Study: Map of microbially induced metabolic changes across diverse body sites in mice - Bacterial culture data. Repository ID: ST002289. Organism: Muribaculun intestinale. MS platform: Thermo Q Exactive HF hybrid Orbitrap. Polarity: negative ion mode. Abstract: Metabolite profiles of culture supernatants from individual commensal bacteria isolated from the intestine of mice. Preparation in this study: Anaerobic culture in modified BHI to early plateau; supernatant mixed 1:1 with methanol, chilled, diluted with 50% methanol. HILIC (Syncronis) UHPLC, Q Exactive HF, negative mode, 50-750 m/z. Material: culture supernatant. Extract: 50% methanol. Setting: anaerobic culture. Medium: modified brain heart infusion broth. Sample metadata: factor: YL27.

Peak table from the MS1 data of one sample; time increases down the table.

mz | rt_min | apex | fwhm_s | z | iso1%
518.821 | 6.89 | 1.5e4 | 7 | - | -
368.870 | 6.89 | 1.2e4 | 7 | - | -
254.904 | 6.90 | 9.0e4 | 10 | - | -
390.879 | 6.90 | 7.3e4 | 8 | - | -
510.879 | 6.90 | 5.1e4 | 8 | - | -
324.888 | 6.90 | 3.6e4 | 10 | - | -
448.837 | 6.90 | 2.8e4 | 9 | - | -
384.860 | 6.90 | 2.6e4 | 11 | - | -
500.850 | 6.90 | 2.5e4 | 6 | - | -
450.834 | 6.90 | 1.9e4 | 7 | - | -
229.155 | 6.90 | 1.9e4 | 14 | - | -
456.049 | 6.90 | 1.8e4 | 11 | - | -
112.975 | 6.90 | 1.7e4 | 4 | - | -
502.847 | 6.90 | 1.6e4 | 7 | - | -
406.852 | 6.90 | 1.3e4 | 9 | - | -
302.161 | 6.90 | 1.2e4 | 3 | - | -
347.046 | 6.90 | 1.1e4 | 10 | - | -
332.163 | 6.90 | 1.0e4 | 5 | - | -
248.886 | 6.91 | 3.0e4 | 12 | - | -
102.937 | 6.91 | 2.0e4 | 5 | - | -
512.876 | 6.91 | 1.9e4 | 7 | - | -
516.824 | 6.91 | 1.8e4 | 6 | - | -
338.865 | 6.91 | 1.8e4 | 10 | - | -
112.976 | 6.91 | 1.7e4 | 16 | - | -
584.811 | 6.91 | 1.3e4 | 4 | - | -
318.870 | 6.91 | 1.3e4 | 9 | - | -
568.837 | 6.91 | 1.2e4 | 8 | - | -
442.892 | 6.93 | 9.9e4 | 8 | 1 | 7
227.139 | 6.93 | 5.8e4 | 20 | - | -
180.066 | 6.93 | 2.8e4 | 6 | - | -
392.876 | 6.93 | 2.4e4 | 8 | - | -
459.994 | 6.93 | 1.4e4 | 9 | - | -
528.850 | 6.93 | 1.2e4 | 9 | - | -
570.835 | 6.93 | 1.1e4 | 7 | - | -
646.853 | 6.93 | 1.0e4 | 7 | - | -
138.859 | 6.93 | 1.0e4 | 7 | - | -
596.268 | 6.94 | 7.6e4 | 7 | 1 | 30
458.866 | 6.94 | 5.7e4 | 7 | - | -
316.873 | 6.94 | 3.7e4 | 12 | - | -
526.853 | 6.94 | 3.6e4 | 7 | - | -
328.113 | 6.94 | 3.2e4 | 5 | - | -
192.928 | 6.94 | 2.4e4 | 7 | - | -
460.863 | 6.94 | 2.2e4 | 8 | - | -
307.921 | 6.94 | 2.0e4 | 10 | 1 | 34
303.971 | 6.94 | 1.5e4 | 10 | - | -
474.840 | 6.94 | 1.5e4 | 7 | - | -
662.827 | 6.94 | 1.3e4 | 7 | - | -
224.998 | 6.94 | 1.2e4 | 18 | - | -
216.134 | 6.94 | 1.2e4 | 5 | - | -
553.983 | 6.94 | 1.0e4 | 5 | - | -
350.022 | 6.94 | 1.0e4 | 8 | - | -
266.061 | 6.95 | 1.1e5 | 7 | 1 | 8
196.946 | 6.95 | 8.6e4 | 21 | - | -
334.048 | 6.95 | 6.5e4 | 6 | 1 | 11
154.995 | 6.95 | 5.5e4 | 22 | - | -
402.035 | 6.95 | 4.6e4 | 5 | - | -
344.003 | 6.95 | 3.9e4 | 7 | - | -
361.105 | 6.95 | 3.8e4 | 6 | - | -
348.894 | 6.95 | 3.8e4 | 20 | - | -
250.963 | 6.95 | 3.7e4 | 13 | - | -
470.022 | 6.95 | 3.6e4 | 5 | - | -
411.990 | 6.95 | 3.5e4 | 5 | - | -
159.869 | 6.95 | 3.2e4 | 3 | - | -
416.881 | 6.95 | 3.2e4 | 14 | - | -
202.127 | 6.95 | 3.0e4 | 23 | - | -
344.217 | 6.95 | 2.9e4 | 14 | - | -
578.866 | 6.95 | 2.8e4 | 7 | - | -
664.255 | 6.95 | 2.3e4 | 7 | 1 | 29
479.978 | 6.95 | 2.3e4 | 6 | - | -
594.840 | 6.95 | 2.2e4 | 7 | - | -
538.009 | 6.95 | 1.8e4 | 6 | - | -
527.213 | 6.95 | 1.7e4 | 11 | - | -
547.965 | 6.95 | 1.6e4 | 7 | - | -
402.905 | 6.95 | 1.4e4 | 11 | - | -
254.161 | 6.95 | 1.3e4 | 5 | - | -
214.048 | 6.95 | 1.3e4 | 6 | - | -
418.009 | 6.95 | 1.2e4 | 6 | - | -
368.032 | 6.95 | 1.2e4 | 12 | - | -
385.937 | 6.96 | 3.3e4 | 13 | - | -
337.098 | 6.96 | 2.8e4 | 8 | - | -
453.924 | 6.96 | 2.1e4 | 12 | - | -
292.985 | 6.96 | 1.5e4 | 18 | - | -
485.996 | 6.96 | 1.3e4 | 5 | - | -
269.111 | 6.97 | 7.1e4 | 20 | 1 | 13
280.907 | 6.97 | 2.5e4 | 19 | - | -
605.997 | 6.97 | 1.5e4 | 5 | - | -
290.970 | 6.97 | 1.4e4 | 8 | - | -
84.990 | 6.98 | 8.2e4 | 12 | - | -
484.868 | 6.98 | 3.1e4 | 12 | - | -
181.965 | 6.98 | 1.6e4 | 5 | - | -
249.032 | 6.98 | 1.0e4 | 11 | - | -
249.963 | 6.99 | 8.6e4 | 16 | - | -
536.882 | 6.99 | 7.8e4 | 11 | 1 | 8
466.077 | 6.99 | 7.4e4 | 27 | - | -
588.895 | 6.99 | 6.9e4 | 8 | 1 | 10
159.869 | 6.99 | 4.9e4 | 6 | - | -
604.869 | 6.99 | 4.3e4 | 9 | - | -
420.072 | 6.99 | 3.8e4 | 29 | - | -
259.981 | 6.99 | 3.5e4 | 4 | - | -
327.968 | 6.99 | 3.5e4 | 4 | - | -
